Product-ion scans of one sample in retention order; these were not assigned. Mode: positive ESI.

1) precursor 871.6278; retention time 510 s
121.104: 2,
184.074: 11,
203.148: 2,
251.020: 2,
267.266: 2,
317.072: 2,
385.265: 4,
447.182: 2,
447.306: 100,
447.508: 2,
448.312: 27,
449.309: 5,
576.571: 2,
611.528: 2,
612.543: 2,
614.518: 3,
867.556: 3,
868.696: 2

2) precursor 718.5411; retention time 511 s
126.055: 12,
144.065: 9,
168.065: 9,
184.072: 100,
186.080: 20,
204.087: 63,
205.095: 11,
264.265: 31,
265.247: 11,
366.133: 9,
407.164: 18,
452.316: 8,
520.515: 15,
577.519: 100,
578.524: 56,
579.518: 14,
716.584: 8,
718.542: 53

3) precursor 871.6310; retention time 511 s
120.968: 4,
172.155: 4,
184.072: 26,
274.096: 7,
325.006: 4,
337.292: 5,
341.303: 6,
348.176: 5,
447.306: 100,
448.313: 45,
449.317: 17,
586.872: 5,
607.556: 8,
613.517: 5,
614.523: 9,
809.587: 6,
869.542: 6,
869.701: 6

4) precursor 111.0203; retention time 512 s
79.019: 44,
87.004: 16,
88.006: 19,
88.024: 34,
97.009: 70,
97.026: 19,
97.085: 16,
98.008: 20,
99.013: 32,
100.012: 46,
106.016: 40,
107.006: 15,
107.974: 7,
108.014: 7,
109.018: 100,
109.063: 10

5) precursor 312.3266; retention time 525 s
90.978: 3,
114.965: 5,
133.091: 5,
153.054: 5,
154.048: 2,
167.034: 7,
188.890: 3,
197.047: 12,
215.871: 6,
220.212: 3,
242.287: 4,
253.160: 8,
270.924: 4,
271.231: 4,
275.089: 10,
310.308: 4,
310.737: 3,
312.325: 100

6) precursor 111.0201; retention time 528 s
83.996: 25,
87.005: 72,
88.004: 100,
96.010: 25,
97.009: 81,
98.005: 27,
99.949: 18,
100.012: 59,
105.014: 16,
106.014: 77,
109.017: 28

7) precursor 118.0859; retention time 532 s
76.933: 5,
118.087: 100

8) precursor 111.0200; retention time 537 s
83.995: 15,
87.005: 72,
88.004: 20,
89.003: 13,
91.011: 22,
96.016: 16,
96.983: 16,
97.010: 100,
99.013: 78,
100.012: 42,
106.014: 68,
107.016: 18,
109.019: 20

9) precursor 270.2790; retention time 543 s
97.096: 5,
137.134: 12,
174.116: 10,
198.904: 10,
199.943: 7,
215.120: 8,
230.096: 9,
241.155: 7,
270.276: 100

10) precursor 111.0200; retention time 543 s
87.003: 73,
96.009: 25,
97.012: 100,
97.995: 32,
100.014: 37,
105.015: 29,
106.014: 63,
107.010: 43,
109.016: 66

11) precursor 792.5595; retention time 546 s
184.072: 100,
185.076: 10,
186.077: 4,
265.253: 3,
341.302: 4,
354.293: 3,
603.537: 4,
604.531: 3,
605.549: 69,
606.554: 38,
607.555: 6,
651.528: 6,
652.532: 5,
653.553: 4,
788.614: 20,
789.551: 2,
789.616: 20,
790.562: 20

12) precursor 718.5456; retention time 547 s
184.072: 100,
185.072: 4,
186.082: 9,
237.222: 4,
282.270: 4,
308.285: 3,
339.159: 3,
339.288: 3,
385.688: 4,
577.517: 58,
578.509: 14,
579.524: 7,
580.529: 3,
675.260: 8,
676.267: 5,
716.528: 3,
716.568: 4,
718.536: 28

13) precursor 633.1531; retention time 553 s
127.050: 3,
178.171: 3,
185.184: 5,
208.041: 4,
223.071: 5,
224.062: 4,
301.048: 4,
341.314: 4,
356.091: 4,
357.059: 6,
358.039: 4,
372.102: 7,
373.099: 11,
571.374: 4,
599.456: 3,
630.443: 6,
631.370: 6,
633.150: 100

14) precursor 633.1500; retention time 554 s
151.041: 3,
209.027: 3,
223.069: 8,
268.976: 4,
299.055: 6,
301.065: 7,
355.065: 5,
357.074: 7,
371.103: 9,
372.103: 4,
373.102: 13,
391.113: 4,
596.146: 4,
630.143: 3,
630.451: 7,
631.450: 6,
631.526: 3,
633.148: 100

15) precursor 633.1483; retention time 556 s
79.052: 7,
95.086: 9,
104.107: 7,
145.104: 9,
207.045: 7,
224.058: 9,
225.045: 10,
249.228: 8,
264.271: 9,
299.068: 16,
362.083: 8,
373.100: 13,
391.098: 10,
448.125: 10,
529.203: 11,
630.460: 11,
630.563: 9,
633.150: 100

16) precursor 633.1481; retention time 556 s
145.087: 8,
168.055: 6,
226.060: 7,
248.977: 8,
286.976: 6,
301.214: 6,
337.210: 6,
356.039: 7,
356.248: 6,
371.088: 6,
374.097: 11,
426.392: 6,
489.086: 8,
603.515: 8,
616.267: 6,
618.378: 7,
629.449: 6,
633.151: 100

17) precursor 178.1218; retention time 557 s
101.001: 12,
114.970: 5,
119.049: 27,
124.043: 8,
151.039: 12,
178.119: 100

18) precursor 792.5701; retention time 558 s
124.999: 5,
184.073: 100,
185.076: 8,
186.078: 4,
341.304: 3,
352.281: 3,
603.528: 4,
604.544: 4,
605.549: 52,
606.553: 27,
607.559: 11,
651.535: 9,
652.537: 4,
653.549: 3,
788.612: 17,
789.618: 21,
790.562: 16,
790.625: 6

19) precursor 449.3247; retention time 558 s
135.119: 8,
143.105: 9,
153.984: 10,
155.010: 23,
183.040: 33,
199.008: 8,
210.997: 6,
242.848: 4,
267.260: 6,
278.940: 7,
339.158: 7,
339.300: 7,
353.183: 11,
445.407: 5,
447.225: 7,
447.297: 26,
447.354: 9,
449.325: 100

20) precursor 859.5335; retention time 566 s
123.112: 8,
131.086: 16,
146.981: 10,
184.072: 41,
207.995: 22,
239.232: 10,
283.014: 18,
313.278: 26,
597.486: 11,
599.505: 100,
600.509: 64,
601.518: 25,
602.523: 29,
603.528: 22,
603.567: 18,
771.486: 9,
857.502: 10,
859.524: 31

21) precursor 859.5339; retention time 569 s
133.101: 6,
184.073: 41,
208.001: 10,
267.263: 6,
283.016: 11,
313.274: 15,
341.304: 6,
478.322: 7,
597.493: 9,
599.505: 100,
600.506: 37,
601.517: 36,
602.520: 7,
603.535: 21,
604.535: 10,
856.567: 8,
857.509: 10,
859.534: 16

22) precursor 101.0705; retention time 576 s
98.008: 13,
101.071: 100

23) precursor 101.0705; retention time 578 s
88.023: 4,
89.001: 18,
98.010: 12,
101.070: 100

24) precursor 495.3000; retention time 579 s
97.888: 2,
172.995: 3,
174.992: 2,
181.135: 2,
184.067: 2,
244.083: 3,
259.941: 2,
323.940: 2,
354.974: 2,
414.263: 2,
415.259: 2,
451.035: 2,
451.360: 2,
452.371: 2,
455.237: 3,
475.365: 2,
493.322: 2,
495.299: 100

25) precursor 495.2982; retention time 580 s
104.086: 5,
184.064: 8,
226.899: 5,
244.308: 4,
262.024: 9,
274.950: 7,
311.220: 5,
378.730: 5,
384.747: 6,
385.171: 5,
414.960: 5,
418.994: 7,
472.652: 5,
492.545: 5,
493.222: 9,
493.428: 5,
493.467: 9,
495.298: 100

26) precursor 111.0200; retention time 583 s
78.997: 20,
88.009: 36,
89.003: 31,
96.007: 24,
97.009: 58,
97.118: 16,
98.006: 25,
99.947: 12,
100.013: 39,
102.955: 14,
106.013: 100,
107.926: 10,
109.018: 57

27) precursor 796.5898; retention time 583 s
124.999: 4,
147.114: 4,
184.072: 100,
185.074: 6,
607.552: 10,
651.530: 11,
652.534: 8,
653.551: 14,
654.553: 5,
655.565: 5,
657.580: 6,
784.610: 3,
792.547: 8,
792.596: 6,
793.568: 15,
794.563: 13,
794.643: 6,
796.583: 29

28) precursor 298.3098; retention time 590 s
149.105: 4,
175.119: 3,
256.913: 4,
267.001: 4,
269.136: 2,
282.281: 4,
296.141: 4,
298.312: 100

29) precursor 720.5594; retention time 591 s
101.073: 2,
124.999: 4,
127.122: 1,
184.073: 100,
185.075: 6,
577.522: 10,
578.508: 2,
683.211: 1,
717.572: 2,
718.554: 5,
720.559: 15

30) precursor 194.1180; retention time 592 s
135.046: 22,
153.119: 5,
167.075: 11,
171.967: 7,
194.115: 100

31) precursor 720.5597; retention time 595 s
86.095: 2,
101.070: 2,
124.999: 4,
166.062: 1,
184.073: 100,
185.075: 10,
239.246: 1,
265.251: 2,
394.769: 1,
577.520: 9,
578.531: 2,
579.535: 1,
580.516: 1,
717.577: 2,
718.574: 6,
720.564: 19

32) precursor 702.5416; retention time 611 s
121.100: 11,
184.072: 100,
307.309: 8,
339.289: 88,
340.292: 16,
364.265: 17,
390.273: 7,
462.306: 12,
561.525: 22,
562.532: 17,
563.543: 21,
665.550: 7,
689.846: 7,
699.458: 9,
699.669: 12,
700.491: 14,
700.518: 16,
702.546: 72

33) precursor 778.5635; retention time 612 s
125.000: 6,
146.981: 10,
184.073: 100,
185.073: 4,
361.273: 5,
385.272: 8,
387.288: 4,
575.512: 3,
597.481: 5,
637.560: 4,
721.477: 5,
722.476: 3,
774.535: 3,
774.611: 3,
775.547: 6,
775.618: 3,
776.548: 6,
778.569: 13

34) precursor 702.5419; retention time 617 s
135.114: 11,
184.073: 62,
223.062: 11,
225.044: 8,
279.266: 12,
299.059: 12,
313.274: 19,
339.288: 100,
340.295: 18,
355.073: 15,
359.026: 8,
364.259: 41,
371.099: 20,
445.119: 10,
561.522: 32,
562.531: 9,
700.491: 10,
702.547: 65

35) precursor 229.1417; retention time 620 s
99.010: 15,
118.063: 9,
149.074: 9,
172.081: 13,
210.090: 10,
211.171: 7,
212.071: 16,
229.140: 100

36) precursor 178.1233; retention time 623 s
91.054: 6,
119.048: 18,
120.052: 16,
147.091: 8,
178.120: 100

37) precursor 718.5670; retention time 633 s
124.998: 3,
184.073: 100,
185.077: 6,
252.269: 4,
264.269: 19,
265.272: 3,
518.496: 6,
520.504: 2,
536.505: 3,
537.503: 1,
574.500: 2,
577.519: 5,
578.513: 2,
675.441: 2,
698.552: 4,
699.569: 2,
715.514: 3,
716.568: 3

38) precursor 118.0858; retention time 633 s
94.941: 4,
118.086: 100

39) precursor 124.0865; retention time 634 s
116.972: 2,
124.087: 100

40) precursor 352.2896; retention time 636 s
95.084: 3,
124.999: 10,
168.049: 3,
184.071: 100,
185.078: 11,
186.082: 5,
219.017: 4,
256.267: 5,
264.271: 63,
265.269: 8,
322.254: 4,
343.199: 3,
343.288: 7,
343.787: 8,
344.151: 4,
344.283: 7,
344.795: 3,
350.182: 4

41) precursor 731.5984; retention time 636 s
124.999: 6,
184.072: 100,
185.074: 4,
265.252: 2,
292.299: 3,
337.271: 5,
339.286: 33,
340.293: 11,
390.276: 10,
391.284: 4,
392.288: 3,
462.295: 2,
587.540: 5,
588.545: 3,
589.550: 5,
728.555: 18,
729.572: 8,
731.600: 20

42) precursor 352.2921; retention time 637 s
123.109: 5,
134.070: 4,
135.117: 5,
160.089: 4,
184.071: 100,
185.076: 17,
193.045: 4,
240.137: 5,
256.260: 7,
264.268: 67,
265.147: 4,
265.250: 5,
265.274: 12,
336.334: 4,
342.776: 6,
343.289: 29,
343.784: 25,
344.286: 8

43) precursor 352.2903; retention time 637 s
84.087: 4,
123.116: 5,
124.994: 4,
151.063: 4,
166.069: 3,
184.071: 100,
185.074: 9,
208.213: 3,
221.086: 3,
239.234: 7,
264.269: 52,
265.272: 17,
315.223: 3,
315.254: 7,
343.252: 6,
343.287: 59,
343.786: 14,
344.291: 6

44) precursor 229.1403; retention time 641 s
99.064: 10,
121.968: 9,
124.069: 9,
128.958: 6,
147.005: 8,
152.058: 7,
159.105: 8,
163.967: 9,
168.997: 7,
169.105: 6,
211.100: 8,
211.130: 12,
213.126: 13,
229.139: 100

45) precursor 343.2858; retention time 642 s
86.097: 6,
184.072: 100,
185.079: 15,
199.184: 9,
231.905: 6,
239.234: 5,
264.270: 55,
265.264: 6,
279.908: 8,
282.180: 5,
285.126: 7,
303.798: 7,
304.899: 7,
341.257: 6,
343.287: 21

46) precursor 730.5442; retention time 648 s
124.999: 3,
184.073: 100,
185.077: 5,
307.301: 1,
308.298: 1,
337.271: 2,
339.290: 19,
340.298: 3,
390.276: 4,
391.280: 2,
392.294: 3,
587.534: 3,
588.545: 2,
589.558: 4,
727.561: 2,
728.494: 2,
728.565: 13,
730.542: 28

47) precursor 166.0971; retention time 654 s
83.048: 15,
95.084: 7,
119.956: 8,
124.085: 93,
125.083: 17,
136.100: 8,
140.144: 5,
166.097: 100

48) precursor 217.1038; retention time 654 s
87.046: 8,
142.063: 11,
157.041: 14,
174.102: 8,
175.092: 6,
199.104: 5,
217.102: 100

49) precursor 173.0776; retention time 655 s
130.064: 21,
131.056: 6,
131.072: 9,
132.984: 6,
173.079: 100

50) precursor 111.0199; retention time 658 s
84.000: 33,
88.005: 100,
97.006: 74,
106.017: 38,
109.018: 71,
111.021: 20

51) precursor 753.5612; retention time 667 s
124.999: 5,
184.073: 100,
185.076: 5,
294.317: 2,
361.275: 11,
362.278: 2,
389.296: 2,
390.313: 2,
392.292: 5,
608.512: 2,
609.517: 4,
611.538: 2,
613.560: 5,
614.548: 2,
749.527: 2,
750.540: 5,
751.538: 2,
753.552: 4

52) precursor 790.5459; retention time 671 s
124.999: 5,
184.073: 100,
185.076: 9,
265.252: 2,
603.534: 9,
604.543: 4,
605.549: 32,
606.555: 12,
649.518: 23,
650.525: 11,
651.525: 4,
786.601: 9,
787.533: 2,
787.603: 16,
787.669: 4,
788.545: 4,
788.614: 17,
790.543: 24

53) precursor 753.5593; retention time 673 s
86.096: 3,
124.999: 5,
146.983: 6,
184.073: 100,
185.077: 4,
361.272: 7,
362.280: 4,
363.281: 2,
389.303: 4,
392.296: 3,
573.485: 2,
611.536: 5,
612.541: 4,
613.558: 6,
614.560: 3,
750.535: 8,
751.543: 5,
753.558: 8

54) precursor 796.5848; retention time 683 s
86.095: 3,
125.000: 8,
146.979: 6,
184.073: 100,
185.077: 8,
195.007: 5,
606.562: 4,
607.564: 4,
653.548: 4,
655.570: 36,
656.566: 21,
657.578: 5,
792.576: 5,
793.551: 7,
793.587: 6,
794.516: 8,
794.602: 21,
796.591: 43

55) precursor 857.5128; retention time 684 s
146.981: 10,
184.074: 75,
283.019: 100,
284.024: 12,
305.984: 21,
313.276: 13,
576.495: 12,
577.527: 15,
597.490: 10,
599.501: 28,
600.501: 25,
673.508: 17,
674.516: 13,
797.508: 19,
799.523: 13,
801.532: 11,
854.566: 17,
857.516: 45

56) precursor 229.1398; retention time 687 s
90.973: 8,
109.074: 11,
119.978: 11,
121.966: 7,
159.967: 6,
163.964: 19,
172.040: 9,
186.979: 22,
189.106: 8,
189.130: 15,
204.989: 9,
211.121: 7,
229.139: 100

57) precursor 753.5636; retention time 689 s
146.982: 18,
184.073: 100,
185.079: 5,
361.273: 15,
365.258: 5,
385.273: 13,
386.279: 20,
387.278: 7,
551.503: 6,
573.483: 5,
608.517: 7,
609.518: 9,
611.534: 5,
613.548: 5,
697.479: 12,
750.532: 23,
751.538: 9,
753.557: 6

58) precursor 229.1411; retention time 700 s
83.085: 6,
119.975: 4,
131.969: 6,
145.956: 4,
148.089: 9,
153.139: 5,
163.966: 4,
168.064: 5,
168.146: 6,
177.086: 4,
181.968: 5,
205.996: 7,
211.126: 14,
229.141: 100

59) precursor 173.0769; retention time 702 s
127.975: 5,
128.108: 7,
130.060: 28,
173.076: 100

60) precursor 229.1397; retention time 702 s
119.944: 3,
119.973: 4,
148.087: 11,
150.075: 6,
159.950: 8,
172.049: 7,
174.116: 9,
186.980: 8,
190.094: 8,
229.143: 100

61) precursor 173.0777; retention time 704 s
117.973: 5,
130.062: 16,
136.965: 6,
157.074: 8,
173.078: 100

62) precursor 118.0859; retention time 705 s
76.933: 5,
104.928: 6,
118.089: 100

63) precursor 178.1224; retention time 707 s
94.058: 5,
119.049: 17,
137.091: 8,
151.979: 4,
153.936: 5,
161.081: 5,
164.029: 5,
178.124: 100

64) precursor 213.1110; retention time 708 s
111.056: 5,
130.057: 10,
130.085: 15,
172.073: 9,
173.095: 11,
213.112: 100

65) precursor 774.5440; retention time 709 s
121.102: 9,
124.999: 10,
184.072: 100,
194.997: 10,
292.297: 9,
385.273: 51,
386.270: 16,
387.298: 9,
390.278: 17,
633.525: 15,
633.578: 8,
634.525: 12,
729.486: 18,
770.517: 10,
771.517: 20,
771.596: 10,
772.523: 40,
774.547: 71

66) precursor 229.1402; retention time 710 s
91.981: 6,
119.975: 9,
163.962: 5,
177.069: 6,
181.977: 6,
184.886: 10,
186.984: 10,
189.110: 2,
211.127: 11,
218.078: 7,
229.142: 100

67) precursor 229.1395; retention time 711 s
77.009: 9,
104.954: 8,
147.079: 6,
148.085: 4,
181.979: 4,
186.977: 7,
188.077: 6,
204.988: 6,
229.140: 100

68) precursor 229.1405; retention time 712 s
83.060: 4,
118.966: 4,
119.973: 9,
120.974: 3,
141.099: 5,
145.953: 5,
148.085: 5,
149.072: 8,
151.064: 5,
151.076: 6,
163.969: 4,
184.889: 5,
188.122: 5,
211.084: 6,
211.125: 3,
212.126: 5,
215.103: 4,
229.141: 100

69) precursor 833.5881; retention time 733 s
146.980: 17,
184.073: 100,
185.078: 5,
207.997: 8,
575.505: 11,
576.511: 9,
649.521: 10,
650.523: 6,
651.540: 22,
652.540: 11,
653.546: 11,
747.499: 6,
768.496: 6,
773.508: 10,
774.509: 6,
830.559: 12,
831.567: 6,
833.586: 32

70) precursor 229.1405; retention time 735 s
118.955: 9,
119.975: 10,
123.112: 4,
124.078: 6,
129.967: 5,
142.991: 7,
144.988: 10,
145.953: 4,
146.096: 5,
149.013: 4,
149.075: 4,
149.111: 6,
163.964: 12,
166.059: 5,
184.893: 5,
186.986: 8,
204.991: 6,
229.141: 100

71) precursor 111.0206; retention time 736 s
78.000: 15,
78.999: 18,
84.948: 11,
88.004: 35,
97.009: 100,
100.017: 19,
101.925: 17,
106.015: 56

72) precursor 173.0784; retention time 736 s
113.067: 4,
130.059: 17,
140.972: 7,
158.067: 5,
173.078: 100

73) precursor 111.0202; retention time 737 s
88.004: 20,
97.010: 100,
100.015: 55,
109.016: 45

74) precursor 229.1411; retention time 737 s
116.951: 3,
117.062: 5,
118.968: 3,
120.972: 3,
122.093: 3,
148.087: 5,
163.958: 5,
164.939: 4,
170.091: 3,
181.919: 5,
181.970: 3,
183.976: 4,
184.890: 3,
186.980: 13,
188.976: 3,
189.078: 5,
211.126: 6,
229.141: 100

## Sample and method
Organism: Mus musculus
Mass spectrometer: Bruker impact HD (Q-TOF)
Preparation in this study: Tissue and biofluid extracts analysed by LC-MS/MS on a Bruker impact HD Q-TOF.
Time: embryonic day 17.5
Dataset: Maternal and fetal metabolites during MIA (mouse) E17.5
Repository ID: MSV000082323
